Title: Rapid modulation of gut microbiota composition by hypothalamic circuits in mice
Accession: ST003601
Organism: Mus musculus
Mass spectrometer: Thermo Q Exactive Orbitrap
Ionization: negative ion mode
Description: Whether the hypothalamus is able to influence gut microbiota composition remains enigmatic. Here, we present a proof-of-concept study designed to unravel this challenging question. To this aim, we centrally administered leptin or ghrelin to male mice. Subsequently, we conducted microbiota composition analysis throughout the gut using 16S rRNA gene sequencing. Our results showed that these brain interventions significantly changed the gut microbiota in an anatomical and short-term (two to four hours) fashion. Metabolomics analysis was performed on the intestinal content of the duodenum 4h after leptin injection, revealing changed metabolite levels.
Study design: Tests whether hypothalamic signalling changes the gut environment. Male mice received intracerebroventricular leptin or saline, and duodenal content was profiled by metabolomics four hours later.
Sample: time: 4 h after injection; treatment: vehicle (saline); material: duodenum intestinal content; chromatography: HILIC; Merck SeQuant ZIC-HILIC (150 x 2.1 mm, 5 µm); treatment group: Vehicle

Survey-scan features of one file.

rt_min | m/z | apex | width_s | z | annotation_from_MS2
0.24 | 91.0043 | 5.9e7 | 10 | - |
0.35 | 160.8431 | 1.6e6 | 39 | - |
0.41 | 146.9671 | 6.7e6 | 29 | - |
0.46 | 61.9883 | 7.6e6 | 45 | - |
0.78 | 91.0044 | 7.5e7 | 20 | 1 |
0.78 | 61.9883 | 4.3e6 | 20 | - |
0.78 | 405.1953 | 1.1e6 | 13 | - |
0.84 | 265.1478 | 7.5e6 | 10 | - |
0.84 | 293.1787 | 1.0e6 | 13 | - |
0.89 | 465.3053 | 3.1e7 | 10 | - |
0.89 | 327.2333 | 7.5e6 | 10 | - |
0.89 | 303.2331 | 4.6e6 | 10 | - |
0.89 | 389.2006 | 4.4e6 | 10 | 1 |
0.89 | 361.2023 | 2.6e6 | 17 | - |
0.89 | 279.2329 | 2.3e6 | 10 | - |
0.95 | 313.2387 | 4.5e7 | 14 | - | C18H33O4-
0.95 | 399.2755 | 5.4e6 | 14 | - |
0.95 | 61.9882 | 3.3e6 | 14 | - |
0.95 | 389.2465 | 2.3e6 | 14 | 1 |
0.95 | 375.1850 | 1.4e6 | 14 | - |
0.95 | 80.9753 | 1.0e6 | 30 | - |
1.01 | 321.2106 | 3.7e6 | 17 | - |
1.01 | 128.0366 | 1.2e6 | 14 | - |
1.01 | 68.9958 | 9.9e5 | 10 | - |
1.07 | 91.0044 | 9.0e7 | 20 | 1 |
1.07 | 498.2897 | 6.7e7 | 17 | 1 |
1.07 | 512.2687 | 4.8e7 | 10 | 1 | C26H42NO7S-
1.07 | 149.9956 | 1.2e7 | 33 | 1 |
1.18 | 121.0308 | 1.7e6 | 10 | - |
1.23 | 221.0127 | 1.8e7 | 17 | 1 |
1.23 | 451.2699 | 2.8e6 | 10 | - | C25H39O7-
1.29 | 182.9894 | 1.2e8 | 20 | 1 |
1.29 | 228.9943 | 7.6e7 | 20 | 1 |
1.29 | 61.9883 | 9.4e6 | 17 | - |
1.29 | 437.2910 | 4.8e6 | 10 | 1 | C25H41O6-
1.29 | 132.9930 | 2.3e6 | 23 | - |
1.29 | 514.2839 | 2.1e6 | 16 | - |
1.29 | 391.2854 | 1.6e6 | 13 | - |
1.29 | 271.2274 | 1.4e6 | 13 | - |
1.29 | 125.9301 | 1.3e6 | 13 | - |
1.29 | 329.2332 | 1.3e6 | 13 | - |
1.29 | 166.9947 | 1.0e6 | 23 | - |
1.34 | 129.0571 | 8.3e7 | 10 | 1 |
1.34 | 117.0571 | 5.5e7 | 10 | - |
1.34 | 172.0990 | 2.1e7 | 13 | - |
1.34 | 131.0726 | 1.8e7 | 10 | - |
1.34 | 165.0567 | 1.5e7 | 13 | - |
1.34 | 158.0833 | 7.9e6 | 13 | - |
1.34 | 103.0411 | 5.7e6 | 10 | - |
1.34 | 187.0984 | 3.8e6 | 13 | - |
1.34 | 83.0255 | 3.2e6 | 10 | - |
1.34 | 137.0255 | 1.0e6 | 16 | - |
1.40 | 202.1092 | 9.0e6 | 10 | - |
1.40 | 145.0518 | 2.2e6 | 13 | - |
1.45 | 91.0043 | 7.6e7 | 19 | - |
1.45 | 465.3043 | 2.1e7 | 10 | - |
1.45 | 190.0551 | 1.2e7 | 13 | - |
1.45 | 175.0984 | 3.3e6 | 13 | - |
1.45 | 161.0466 | 3.0e6 | 13 | - |
1.45 | 144.0677 | 2.2e6 | 16 | - |
1.45 | 188.0935 | 2.0e6 | 20 | - |
1.51 | 112.9870 | 2.4e8 | 13 | 1 |
1.51 | 135.9722 | 3.9e7 | 10 | 1 |
1.51 | 68.9958 | 1.4e7 | 13 | - |
1.51 | 89.0226 | 5.9e6 | 19 | - |
1.51 | 153.0204 | 5.5e6 | 16 | - |
1.51 | 91.0293 | 5.5e6 | 10 | - |
1.51 | 321.2104 | 4.5e6 | 10 | - |
1.51 | 453.2855 | 4.2e6 | 13 | 1 | cholic acid, C24H40O5 [M+HCOO]-
1.51 | 230.9975 | 2.1e6 | 13 | - |
1.51 | 157.0516 | 1.8e6 | 16 | - |
1.51 | 124.9562 | 1.8e6 | 19 | - |
1.51 | 349.2414 | 1.2e6 | 19 | - |
1.51 | 296.9814 | 1.0e6 | 13 | - |
1.56 | 135.0311 | 8.9e6 | 19 | - |
1.56 | 385.2232 | 8.6e6 | 10 | - |
1.56 | 129.0206 | 6.5e6 | 23 | 1 |
1.56 | 147.0674 | 2.3e6 | 16 | - |
1.56 | 175.0620 | 2.2e6 | 13 | - |
1.56 | 235.0282 | 1.7e6 | 10 | - |
1.56 | 407.2799 | 1.2e6 | 10 | - |
1.61 | 89.0250 | 3.6e8 | 19 | - |
1.61 | 273.0200 | 1.3e7 | 23 | 1 |
1.61 | 115.0413 | 2.7e6 | 16 | - |
1.61 | 255.0094 | 2.1e6 | 19 | - |
1.61 | 363.0179 | 1.4e6 | 10 | - |
1.61 | 736.5203 | 1.3e6 | 10 | 1 |
1.61 | 162.0241 | 1.2e6 | 19 | - |
1.67 | 89.0250 | 3.2e8 | 13 | - |
1.67 | 321.0440 | 3.1e7 | 13 | 1 |
1.67 | 253.0176 | 1.7e7 | 13 | 1 |
1.67 | 337.0387 | 3.4e6 | 13 | 1 |
1.67 | 204.9817 | 3.2e6 | 19 | - |
1.67 | 91.0292 | 2.3e6 | 16 | - |
1.67 | 126.9371 | 1.2e6 | 36 | - |
1.72 | 218.1038 | 3.2e7 | 13 | - |
1.72 | 333.0074 | 6.0e6 | 13 | - | C15H9O7S-
1.72 | 281.0988 | 3.8e6 | 13 | - |
1.72 | 254.0800 | 3.6e6 | 13 | - |
1.72 | 187.0255 | 1.2e6 | 16 | - |
1.77 | 133.0518 | 1.6e6 | 16 | - |
1.77 | 464.3014 | 9.8e5 | 10 | - |
1.83 | 115.0050 | 1.0e7 | 10 | - |
1.83 | 241.1196 | 3.2e6 | 13 | - | C11H17N2O4-
1.83 | 159.0309 | 2.5e6 | 19 | - |
1.83 | 192.0344 | 2.4e6 | 13 | 1 |
1.83 | 259.1296 | 1.5e6 | 10 | - |
1.83 | 287.0881 | 1.4e6 | 10 | - |
1.83 | 275.0228 | 1.1e6 | 13 | - |
1.88 | 514.2835 | 6.6e6 | 16 | 1 |
1.88 | 201.0888 | 4.5e6 | 13 | - |
1.88 | 462.2855 | 1.7e6 | 13 | - |
1.88 | 86.0001 | 1.5e6 | 49 | - |
1.88 | 274.0387 | 1.4e6 | 13 | - |
1.94 | 117.0207 | 6.3e8 | 10 | 1 |
1.94 | 301.0151 | 6.9e6 | 10 | - |
1.94 | 111.0214 | 6.1e6 | 13 | - |
1.94 | 253.0175 | 4.5e6 | 13 | - | C11H9O5S-
1.94 | 482.2939 | 3.3e6 | 13 | 1 |
1.94 | 478.2626 | 2.2e6 | 13 | 1 |
1.99 | 91.0044 | 7.0e7 | 16 | - |
1.99 | 223.0094 | 1.6e6 | 16 | - |
1.99 | 222.0121 | 1.4e6 | 16 | - |
1.99 | 178.8813 | 1.1e6 | 19 | - |
2.04 | 264.0181 | 4.2e7 | 13 | - |
2.04 | 323.0620 | 5.4e6 | 13 | 1 | C11H15O11-
2.04 | 231.9924 | 2.8e6 | 13 | - |
2.10 | 241.0124 | 6.9e7 | 13 | 1 |
2.10 | 173.0101 | 6.4e7 | 13 | 1 |
2.10 | 219.0152 | 4.3e7 | 13 | 1 |
2.10 | 142.9997 | 3.3e7 | 13 | 1 |
2.10 | 295.0671 | 2.8e7 | 13 | - |
2.10 | 205.0360 | 2.7e7 | 10 | 1 |
2.10 | 251.0409 | 2.3e7 | 10 | 1 |
2.10 | 263.0406 | 1.6e7 | 13 | - | C9H11O9-
2.10 | 268.0307 | 1.1e7 | 13 | 1 |
2.10 | 112.9893 | 6.4e6 | 13 | - |
2.10 | 129.0207 | 6.1e6 | 13 | - |
2.10 | 99.0097 | 5.8e6 | 16 | 1 |
2.10 | 145.0154 | 4.9e6 | 13 | - |
2.10 | 208.9864 | 3.9e6 | 13 | 1 |
2.10 | 319.0282 | 2.9e6 | 13 | - |
2.10 | 111.0101 | 2.5e6 | 13 | - |
2.10 | 75.0090 | 2.4e6 | 13 | 1 |
2.10 | 281.0513 | 1.9e6 | 10 | - |
2.10 | 236.0051 | 1.8e6 | 13 | - |
2.10 | 332.9788 | 1.2e6 | 13 | 1 |
2.15 | 126.9542 | 9.6e6 | 10 | - |
2.21 | 161.0466 | 5.5e6 | 13 | - |
2.21 | 305.0699 | 4.4e6 | 13 | 1 |
2.21 | 224.0568 | 1.1e6 | 10 | - |
2.27 | 89.0250 | 7.8e7 | 33 | - |
2.27 | 181.0515 | 1.4e6 | 13 | - |
2.27 | 203.9977 | 1.4e6 | 13 | - |
2.27 | 349.0025 | 1.3e6 | 13 | 1 |
2.27 | 778.5714 | 1.0e6 | 13 | 1 |
2.27 | 68.9958 | 9.6e5 | 29 | - |
2.32 | 91.0044 | 6.7e7 | 13 | - |
2.32 | 188.0031 | 1.9e6 | 13 | - |
2.37 | 115.0050 | 3.6e7 | 16 | 1 |
2.37 | 160.0626 | 7.4e6 | 13 | 1 |
2.37 | 231.0149 | 6.5e6 | 10 | - |
2.37 | 179.0393 | 2.5e6 | 13 | 1 |
2.37 | 71.0139 | 2.5e6 | 13 | - |
2.37 | 146.0470 | 1.7e6 | 13 | - |
2.37 | 817.5042 | 1.7e6 | 13 | 1 |
2.37 | 161.0102 | 1.4e6 | 16 | - |
2.37 | 279.0144 | 1.2e6 | 13 | - |
2.43 | 91.0044 | 7.3e7 | 30 | - |
2.43 | 179.0359 | 2.4e6 | 10 | - |
2.48 | 196.9769 | 5.4e7 | 16 | 1 |
2.54 | 343.1624 | 1.8e6 | 13 | - |
2.54 | 273.0725 | 1.6e6 | 10 | - |
2.54 | 68.9958 | 1.1e6 | 26 | - |
2.59 | 159.0310 | 8.8e6 | 10 | 1 |
2.59 | 61.9882 | 8.4e6 | 13 | - |
2.59 | 510.2523 | 8.2e6 | 13 | 1 |
2.59 | 126.9372 | 4.5e6 | 13 | 1 |
2.59 | 133.0519 | 3.0e6 | 13 | - |
2.59 | 494.2576 | 3.0e6 | 16 | 1 |
2.59 | 197.0228 | 2.9e6 | 13 | - |
2.59 | 217.0180 | 2.4e6 | 10 | - |
2.59 | 80.9752 | 2.3e6 | 13 | - |
2.59 | 554.3162 | 1.5e6 | 13 | 1 | C29H48NO7S-
2.59 | 319.0969 | 1.5e6 | 10 | - |
2.59 | 226.9968 | 1.4e6 | 13 | 1 |
2.59 | 142.0521 | 1.2e6 | 13 | - |
2.59 | 86.0001 | 1.2e6 | 36 | - |
2.59 | 145.0518 | 1.1e6 | 13 | - |
2.59 | 771.5198 | 9.9e5 | 13 | 1 |
2.59 | 207.0515 | 9.7e5 | 13 | 1 |
2.65 | 496.2739 | 4.6e7 | 23 | 1 |
2.65 | 87.0093 | 1.7e7 | 10 | 1 |
2.65 | 242.9968 | 3.5e6 | 16 | 1 |
2.65 | 187.0732 | 1.8e6 | 13 | - |
2.65 | 769.5051 | 1.7e6 | 16 | 1 |
2.65 | 515.2674 | 1.3e6 | 13 | 1 |
2.65 | 393.0650 | 1.1e6 | 13 | 1 |
2.70 | 273.0073 | 1.2e7 | 23 | 1 |
2.76 | 89.0250 | 4.5e7 | 23 | - |
2.76 | 464.3016 | 4.2e6 | 13 | 1 |
2.76 | 206.9974 | 1.4e6 | 23 | 1 |
2.81 | 128.0366 | 3.3e7 | 19 | - |
2.81 | 182.0466 | 3.4e6 | 19 | 1 |
2.81 | 190.0728 | 1.2e6 | 13 | 1 |
2.86 | 91.0044 | 7.6e7 | 42 | 1 |
2.92 | 160.0448 | 2.4e7 | 13 | 1 |
2.92 | 481.2077 | 3.7e6 | 13 | 1 |
2.92 | 164.0520 | 2.3e6 | 13 | - |
2.92 | 86.0001 | 1.1e6 | 36 | - |
2.97 | 159.0309 | 1.1e6 | 13 | - |
3.03 | 206.0465 | 3.4e7 | 13 | 1 |
3.03 | 242.0228 | 5.0e6 | 13 | 1 |
3.03 | 269.0412 | 2.8e6 | 13 | - |
3.03 | 231.0989 | 2.5e6 | 13 | 1 |
3.03 | 162.0571 | 1.1e6 | 13 | 1 |
3.29 | 126.9063 | 1.8e8 | 13 | - |
3.29 | 110.9771 | 6.2e7 | 13 | 1 |
3.29 | 103.0047 | 1.8e7 | 16 | 1 |
3.29 | 172.9113 | 5.4e6 | 13 | - |
3.29 | 245.0125 | 2.6e6 | 29 | 1 |
3.29 | 165.0236 | 1.1e6 | 13 | - |
3.29 | 512.3008 | 1.0e6 | 29 | - |
3.35 | 512.2693 | 3.2e8 | 13 | 1 | C26H42NO7S-
3.35 | 196.9768 | 2.4e7 | 13 | 1 |
3.35 | 246.9917 | 5.6e6 | 13 | 1 |
3.35 | 128.0705 | 1.2e6 | 13 | - |
3.35 | 333.0073 | 1.0e6 | 13 | - |
3.46 | 91.0043 | 7.4e7 | 16 | - |
3.46 | 496.2735 | 7.4e6 | 16 | 1 |
3.46 | 510.2526 | 1.9e6 | 16 | 1 |
3.51 | 188.0573 | 1.5e7 | 13 | 1 |
3.51 | 498.2530 | 1.2e6 | 16 | 1 |
3.57 | 91.0043 | 7.6e7 | 16 | 1 |
3.57 | 89.0250 | 2.2e7 | 16 | - |
3.57 | 146.0471 | 9.5e6 | 13 | 1 |
3.57 | 195.0518 | 3.6e6 | 13 | - |
3.57 | 185.0231 | 1.7e6 | 13 | 1 |
3.57 | 149.0466 | 1.4e6 | 16 | 1 |
3.57 | 86.0001 | 1.0e6 | 16 | - |
3.62 | 164.9873 | 1.5e6 | 20 | - |
3.67 | 146.0293 | 2.5e6 | 16 | - |
3.73 | 132.8691 | 1.1e6 | 42 | - |
3.78 | 61.9882 | 9.6e6 | 19 | - |
3.84 | 61.9883 | 1.1e7 | 19 | - |
3.84 | 254.0153 | 1.1e6 | 19 | 1 |
4.05 | 92.0079 | 1.7e6 | 13 | - |
4.21 | 498.2900 | 1.0e8 | 46 | 1 |
4.38 | 312.0949 | 1.6e6 | 16 | 1 |
4.49 | 512.2690 | 6.0e7 | 20 | 1 | C26H42NO7S-
4.49 | 89.0249 | 9.0e6 | 23 | - |
4.54 | 496.2733 | 3.9e6 | 16 | 1 |
4.54 | 212.0028 | 2.4e6 | 10 | - |
4.54 | 515.2663 | 1.1e6 | 16 | 1 |
4.60 | 135.0325 | 2.0e7 | 13 | 1 |
4.60 | 254.9817 | 1.0e7 | 13 | 1 |
4.60 | 494.2576 | 1.8e6 | 13 | 1 |
4.65 | 61.9883 | 3.1e6 | 13 | - |
4.65 | 174.0416 | 1.2e6 | 23 | 1 |
4.70 | 185.0230 | 3.8e6 | 26 | 1 |
4.70 | 195.0517 | 3.0e6 | 36 | - |
4.70 | 533.1655 | 1.9e6 | 20 | 1 |
4.70 | 747.5189 | 1.9e6 | 20 | 1 |
4.70 | 149.0466 | 1.8e6 | 29 | 1 |
4.70 | 212.0418 | 9.9e5 | 16 | - |
4.76 | 134.0485 | 4.6e6 | 13 | 1 |
4.76 | 92.0079 | 1.6e6 | 16 | - |
4.81 | 187.0732 | 3.7e6 | 20 | 1 |
4.81 | 103.0047 | 1.5e6 | 20 | - |
4.81 | 86.0001 | 1.3e6 | 16 | - |
4.87 | 147.0311 | 4.3e6 | 29 | 1 |
4.87 | 61.9883 | 3.7e6 | 23 | - |
4.87 | 126.9372 | 1.5e6 | 46 | - |
4.87 | 135.9721 | 1.4e6 | 52 | - |
4.92 | 226.9969 | 3.4e6 | 20 | 1 |
4.92 | 207.0516 | 1.1e6 | 20 | 1 |
4.92 | 132.8691 | 1.1e6 | 20 | - |
4.92 | 128.9343 | 9.9e5 | 33 | - |
4.98 | 89.0250 | 1.1e7 | 13 | - |
4.98 | 105.0204 | 1.8e6 | 26 | 1 |
4.98 | 86.0001 | 1.3e6 | 39 | - |
4.98 | 254.0153 | 1.1e6 | 26 | 1 |
5.03 | 91.0043 | 8.3e7 | 16 | 1 |
5.03 | 279.0389 | 9.3e6 | 16 | 1 |
5.03 | 61.9882 | 3.7e6 | 13 | - |
5.03 | 68.9958 | 1.1e6 | 33 | - |
5.09 | 289.0677 | 1.6e7 | 16 | 1 |
5.09 | 243.0623 | 1.1e7 | 16 | 1 |
5.09 | 306.0579 | 6.6e6 | 16 | 1 |
5.14 | 91.0043 | 8.2e7 | 59 | - |
5.14 | 151.0272 | 7.0e7 | 13 | 1 |
5.14 | 89.0249 | 1.0e7 | 13 | - |
5.14 | 395.0959 | 2.3e6 | 13 | 1 |
5.14 | 758.3574 | 2.3e6 | 16 | 1 |
5.14 | 303.0596 | 1.4e6 | 13 | - |
5.14 | 214.0224 | 1.0e6 | 16 | - |
5.14 | 152.0243 | 9.7e5 | 13 | - |
5.20 | 666.3187 | 2.4e6 | 16 | 1 |
5.30 | 173.0576 | 1.8e6 | 16 | 1 |
5.36 | 129.0206 | 1.8e6 | 49 | 1 |
5.41 | 173.0100 | 8.5e6 | 36 | 1 | C6H5O6-
5.63 | 91.0043 | 8.2e7 | 13 | - |
5.90 | 514.2848 | 1.6e8 | 29 | 1 |
6.07 | 512.2692 | 1.1e8 | 13 | 1 | C26H42NO7S-
6.12 | 510.2526 | 2.9e6 | 13 | 1 |
6.12 | 487.2367 | 9.6e5 | 13 | 1 |
6.17 | 203.0680 | 1.7e6 | 13 | - |
6.23 | 91.0043 | 9.5e7 | 33 | 1 |
6.23 | 89.0250 | 7.8e6 | 46 | - |
6.23 | 105.0204 | 1.1e6 | 49 | - |
6.28 | 209.0672 | 5.1e6 | 16 | 1 |
6.28 | 61.9882 | 1.4e6 | 33 | - |
6.50 | 528.2989 | 1.1e6 | 13 | 1 |
6.56 | 133.0154 | 1.9e6 | 33 | 1 |
6.56 | 483.2727 | 1.5e6 | 13 | 1 |
6.61 | 766.5424 | 2.0e6 | 13 | 1 |
6.72 | 91.0043 | 9.6e7 | 43 | 1 |
6.78 | 742.5399 | 1.4e6 | 13 | 1 |
6.84 | 91.0043 | 9.6e7 | 13 | - |
6.94 | 833.5189 | 1.2e6 | 13 | 1 |
7.05 | 514.2847 | 5.8e8 | 19 | 1 |
7.05 | 128.5744 | 2.5e6 | 19 | - |
7.11 | 512.2681 | 5.5e6 | 13 | 1 | C26H42NO7S-
7.11 | 61.9882 | 1.3e6 | 40 | - |
7.16 | 706.3133 | 1.1e6 | 13 | 1 |
7.21 | 182.9894 | 3.3e7 | 62 | - |
7.21 | 228.9944 | 2.6e7 | 62 | 1 |
7.21 | 254.0155 | 1.8e7 | 16 | 1 |
7.21 | 226.9970 | 1.8e7 | 16 | 1 |
7.21 | 237.0255 | 3.8e6 | 42 | 1 |
7.21 | 173.0100 | 3.7e6 | 52 | 1 |
7.21 | 99.0097 | 2.1e6 | 42 | 1 |
7.21 | 129.0206 | 1.9e6 | 29 | 1 |
7.21 | 530.2786 | 1.5e6 | 13 | 1 |
7.21 | 236.0049 | 1.1e6 | 13 | - |
7.21 | 180.9822 | 1.1e6 | 10 | - |
7.21 | 111.0101 | 1.1e6 | 45 | - |
7.21 | 281.0512 | 1.0e6 | 13 | - |
7.21 | 132.8691 | 9.7e5 | 10 | - |
7.27 | 133.0155 | 1.1e7 | 55 | 1 |
7.27 | 61.9883 | 4.1e6 | 16 | - |
7.27 | 145.0154 | 1.2e6 | 39 | 1 |
7.32 | 166.0189 | 5.5e6 | 13 | - |
7.32 | 288.6192 | 2.4e6 | 13 | 2 |
7.32 | 105.0205 | 1.2e6 | 23 | - |
7.38 | 91.0043 | 1.3e8 | 29 | - |
7.38 | 267.0734 | 5.7e7 | 13 | 1 |
7.38 | 270.9457 | 2.6e7 | 16 | 1 |
7.38 | 117.0207 | 7.8e6 | 55 | 1 |
7.38 | 80.9172 | 5.1e6 | 16 | - |
7.38 | 78.9192 | 4.8e6 | 16 | - |
7.38 | 149.9956 | 3.0e6 | 52 | - |
7.38 | 128.0366 | 1.5e6 | 23 | - |
7.43 | 89.0250 | 1.1e7 | 56 | - |
7.43 | 495.1185 | 1.6e6 | 13 | 1 |
7.43 | 254.9510 | 1.5e6 | 16 | 1 |
7.48 | 139.0083 | 2.6e7 | 13 | 1 |
7.48 | 331.0343 | 1.8e7 | 13 | 1 |
7.48 | 80.9656 | 1.0e7 | 13 | - |
7.48 | 112.9870 | 7.8e6 | 62 | 1 |
7.48 | 315.0391 | 3.1e6 | 13 | 1 |
7.48 | 360.0971 | 1.5e6 | 13 | - |
7.48 | 183.9927 | 1.0e6 | 65 | - |
7.48 | 786.5314 | 9.6e5 | 16 | 1 |
7.54 | 183.0340 | 3.6e6 | 13 | - |
7.54 | 553.1009 | 3.1e6 | 13 | 1 |
7.54 | 93.0086 | 1.4e6 | 32 | - |
7.54 | 126.9372 | 1.3e6 | 55 | - |
7.59 | 197.0674 | 6.2e6 | 13 | 1 |
7.59 | 61.9883 | 5.1e6 | 23 | - |
7.59 | 151.0623 | 4.1e6 | 13 | 1 |
7.59 | 530.2784 | 3.8e6 | 13 | 1 |
7.59 | 229.1560 | 3.1e6 | 13 | 1 |
7.59 | 187.0387 | 2.1e6 | 13 | - |
7.59 | 214.0574 | 1.3e6 | 13 | - |
7.59 | 619.2904 | 1.3e6 | 10 | - |
7.59 | 225.0079 | 1.2e6 | 13 | 1 |
7.65 | 91.0043 | 1.5e8 | 10 | - |
7.65 | 89.0250 | 1.1e7 | 16 | - |
7.65 | 436.2835 | 4.9e6 | 10 | - | C21H43NO6P-
7.65 | 128.0366 | 1.5e6 | 43 | - |
7.65 | 152.0034 | 1.3e6 | 13 | - |
7.70 | 124.9927 | 3.5e7 | 10 | - |
7.70 | 476.2780 | 7.7e6 | 23 | 1 | LPE 18:2, C23H44NO7P [M-H]-
7.70 | 301.0235 | 7.1e6 | 13 | - |
7.70 | 132.8691 | 1.5e6 | 33 | - |
7.70 | 129.0206 | 1.3e6 | 16 | - |
7.70 | 660.3430 | 1.2e6 | 13 | - |
7.75 | 239.0775 | 2.4e6 | 13 | 1 |
7.81 | 175.0257 | 5.5e8 | 13 | 1 |
7.81 | 351.0573 | 6.2e7 | 13 | - | C12H15O12-
7.81 | 480.3094 | 2.1e7 | 13 | 1 |
7.81 | 238.0207 | 1.1e7 | 16 | 1 |
7.81 | 478.2938 | 6.0e6 | 13 | 1 | LPE 18:1, C23H46NO7P [M-H]-
7.81 | 656.3428 | 4.6e6 | 13 | - |
7.81 | 211.0020 | 3.6e6 | 19 | 1 |
7.81 | 115.0050 | 3.5e6 | 13 | 1 |
7.81 | 309.0463 | 2.4e6 | 16 | 1 |
7.81 | 244.0046 | 2.3e6 | 13 | 2 |
7.81 | 219.0150 | 1.9e6 | 58 | 1 |
